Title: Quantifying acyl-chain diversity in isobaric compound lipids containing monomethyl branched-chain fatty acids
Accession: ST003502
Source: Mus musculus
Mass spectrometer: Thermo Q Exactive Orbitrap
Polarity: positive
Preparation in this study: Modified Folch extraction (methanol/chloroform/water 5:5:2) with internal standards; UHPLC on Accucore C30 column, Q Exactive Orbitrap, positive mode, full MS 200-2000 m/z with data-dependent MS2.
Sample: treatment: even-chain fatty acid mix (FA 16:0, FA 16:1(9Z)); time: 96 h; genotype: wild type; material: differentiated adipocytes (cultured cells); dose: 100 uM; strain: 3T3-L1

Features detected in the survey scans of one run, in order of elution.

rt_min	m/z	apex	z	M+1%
22.43	622.6127	2.7e6	1	44
22.43	850.7479	1.1e6	1	62
22.43	848.7333	9.1e5	1	62
22.43	855.7040	8.3e5	1	61
22.43	644.5952	8.2e5	1	48
22.43	776.6760	5.7e5	1	56
22.43	790.6916	5.7e5	1	65
22.43	874.7490	4.1e5	1	71
22.45	549.4876	2.4e6	1	40
22.45	762.6602	1.5e6	1	59
22.45	535.4719	1.0e6	1	40
22.45	825.7362	6.5e5	-	-
22.45	603.5485	5.0e5	1	52
22.46	739.5841	2.3e6	1	46
22.46	411.3464	1.2e6	1	28
22.46	853.6892	5.8e5	1	63
22.46	818.7219	5.6e5	-	-
22.46	804.7070	4.9e5	1	57
22.46	523.4722	4.0e5	-	-
22.48	829.6876	1.0e6	1	71
22.49	727.5647	2.1e6	1	53
22.49	744.5918	1.1e6	1	61
22.51	749.5475	4.7e5	-	-
22.55	648.6287	2.7e6	1	47
22.55	670.6114	9.4e5	1	59
22.56	630.6178	3.1e6	1	46
22.58	624.6284	2.3e6	1	51
22.58	812.6530	3.2e5	-	-
22.59	409.3305	2.5e6	1	32
22.59	703.5266	1.8e6	1	48
22.59	577.5185	1.6e6	1	45
22.59	1352.1172	4.0e5	1	71
22.59	626.5711	3.3e5	1	64
22.61	1203.3346	6.5e5	1	114
22.61	1202.3345	5.2e5	-	-
22.61	768.6680	5.0e5	1	62
22.61	654.5667	4.0e5	-	-
22.61	1326.1018	3.7e5	1	103
22.62	726.6593	3.0e6	1	52
22.62	740.6744	2.2e6	1	54
22.62	551.5033	1.8e6	1	41
22.62	699.6314	1.5e6	1	25
22.62	786.6327	7.1e5	1	47
22.64	712.6430	3.6e6	1	47
22.64	727.5843	2.7e6	1	46
22.64	677.5112	1.1e6	1	45
22.64	381.2993	3.7e5	1	19
22.64	451.3776	3.3e5	1	38
22.65	824.7327	1.1e6	-	-
22.65	743.5580	4.0e5	1	52
22.66	760.6445	1.3e6	-	-
22.69	888.7646	1.1e6	1	59
22.71	575.5030	1.9e6	1	45
22.71	890.7806	9.2e5	1	73
22.71	761.6473	6.4e5	-	-
22.71	847.7383	5.5e5	-	-
22.72	862.7491	3.3e6	1	58
22.72	547.4718	2.9e6	1	42
22.72	864.7640	2.8e6	1	64
22.72	869.7194	2.2e6	1	52
22.72	893.7988	5.3e5	-	-
22.72	920.8277	5.2e5	1	51
22.72	908.8269	4.8e5	1	69
22.72	932.8277	4.1e5	1	65
22.72	922.8417	4.0e5	1	59
22.72	895.7381	4.0e5	-	-
22.72	893.7204	4.0e5	-	-
22.72	859.6780	4.0e5	1	63
22.72	946.8427	3.9e5	1	63
22.72	918.8117	3.5e5	1	70
22.74	843.7042	3.8e6	1	56
22.74	866.7078	2.6e6	-	-
22.74	867.7075	2.6e6	1	48
22.74	753.5999	1.2e6	1	56
22.74	821.7221	8.7e5	-	-
22.74	894.8103	6.7e5	1	64
22.74	803.7122	5.5e5	-	-
22.74	523.4720	5.1e5	1	36
22.74	829.7271	5.0e5	-	-
22.74	906.8120	4.5e5	1	67
22.75	871.6625	8.2e5	-	-
22.75	573.4874	4.3e5	1	48
22.77	618.6179	1.4e6	1	43
22.77	636.6286	1.2e6	1	46
22.77	621.6286	9.1e5	1	46
22.78	722.7487	5.7e5	1	46
22.78	708.7328	4.3e5	1	48
22.79	658.6114	4.2e5	1	49
22.81	701.5684	3.8e6	1	44
22.81	786.6611	9.9e5	1	46
22.81	717.5426	6.4e5	1	46
22.81	423.3463	5.8e5	1	28
22.81	944.7397	5.1e5	1	60
22.82	1277.3547	6.7e5	1	111
22.82	1276.3537	5.0e5	-	-
22.84	675.5528	1.8e6	1	44
22.84	654.5666	5.3e5	-	-
22.85	397.3304	9.5e5	1	27
22.87	645.5429	4.5e5	1	32
22.88	640.5869	1.1e6	1	47
22.88	369.3359	9.2e5	1	25
22.90	866.7079	3.1e6	-	-
22.90	757.5739	1.4e6	1	51
22.90	465.3936	1.3e6	1	37
22.90	607.5657	1.3e6	1	46
22.90	535.5081	9.8e5	1	38
22.90	871.6628	9.2e5	1	63
22.90	647.5582	6.0e5	1	39
22.91	792.7067	3.2e6	1	49
22.91	840.6922	1.3e6	-	-
22.91	845.6466	4.7e5	1	48
22.91	341.3046	3.7e5	1	27
22.91	509.4925	3.3e5	-	-
22.92	642.6027	5.9e5	1	39
22.94	782.6825	4.9e5	1	76
22.94	852.7271	3.5e5	-	-
22.95	682.5980	1.2e6	1	46
22.95	654.5665	9.8e5	-	-
22.95	812.6759	9.8e5	1	57
22.95	878.7802	8.0e5	1	59
22.95	808.6985	7.6e5	1	53
22.95	561.4875	7.4e5	1	43
22.95	822.7494	7.0e5	-	-
22.95	848.7661	6.3e5	-	-
22.95	880.7950	5.9e5	1	64
22.95	668.5825	5.6e5	-	-
22.95	519.4405	5.3e5	-	-
22.97	766.6907	3.5e6	1	52
22.97	437.3620	1.4e6	1	28
22.97	774.6603	9.3e5	1	57
22.97	780.6703	7.6e5	1	50
22.98	780.7063	3.3e6	1	52
22.98	794.7219	2.5e6	1	45
22.98	852.7640	1.3e6	1	59
22.98	731.5586	1.3e6	1	43
22.98	439.3780	8.8e5	1	40
22.98	876.7650	7.5e5	1	64
22.98	812.7329	6.9e5	1	53
22.98	817.6876	6.0e5	-	-
22.98	883.7358	5.6e5	1	58
23.00	857.7194	1.4e6	1	57
23.00	831.7018	5.6e5	-	-
23.00	369.3508	4.6e5	1	26
23.03	880.7212	9.0e5	1	81
23.03	563.5031	8.1e5	1	47
23.03	537.4880	6.1e5	1	36
23.03	826.7476	5.9e5	1	47
23.03	1351.3734	5.8e5	1	123
23.03	491.4090	5.6e5	-	-
23.03	1350.3712	4.1e5	-	-
23.04	818.7233	2.1e6	1	60
23.04	832.7388	1.9e6	1	52
23.04	846.7544	1.4e6	1	63
23.04	783.5911	9.0e5	1	61
23.04	878.7428	7.1e5	1	58
23.04	832.7037	3.8e5	-	-
23.05	855.7080	1.1e6	1	43
23.05	806.6857	4.8e5	-	-
23.05	859.6622	4.7e5	1	42
23.08	672.6267	1.4e6	1	39
23.08	793.6316	1.2e6	1	59
23.08	463.3777	4.7e5	-	-
23.08	801.6793	3.7e5	-	-
23.08	737.7465	3.7e5	1	51
23.13	689.5686	3.5e6	1	40
23.13	754.6911	2.1e6	1	49
23.13	713.6426	2.0e6	1	21
23.13	740.6748	2.0e6	1	48
23.13	411.3463	1.8e6	1	25
23.13	768.7058	1.2e6	1	60
23.13	705.5425	5.4e5	1	36
23.13	732.6156	3.7e5	1	53
23.14	838.6914	9.3e5	1	61
23.14	800.6758	6.1e5	-	-
23.16	744.6535	3.4e5	1	43
23.17	800.7152	2.2e6	1	49
23.17	786.6996	2.0e6	1	53
23.17	864.7070	1.7e6	1	56
23.17	721.5771	1.3e6	1	52
23.17	772.6839	5.6e5	1	53
23.17	869.6645	3.3e5	1	49
23.18	880.7223	1.1e6	-	-
23.18	885.6766	3.2e5	-	-
23.20	854.7073	1.5e6	-	-
23.20	479.4091	6.2e5	1	38
23.21	860.7696	1.0e6	-	-
23.21	771.5894	7.7e5	1	79
23.21	533.4564	3.3e5	-	-
23.23	804.7066	3.4e6	1	54
23.23	846.7545	1.5e6	1	65
23.23	833.7427	1.0e6	-	-
23.23	797.6060	8.3e5	1	49
23.23	859.6623	4.6e5	1	43
23.23	523.5078	4.0e5	1	38
23.24	587.5032	9.0e5	1	35
23.24	505.4245	4.7e5	-	-
23.24	453.3937	4.3e5	1	32
23.24	1424.3916	3.4e5	1	124
23.26	864.7644	1.8e6	-	-
23.26	892.7960	1.1e6	1	66
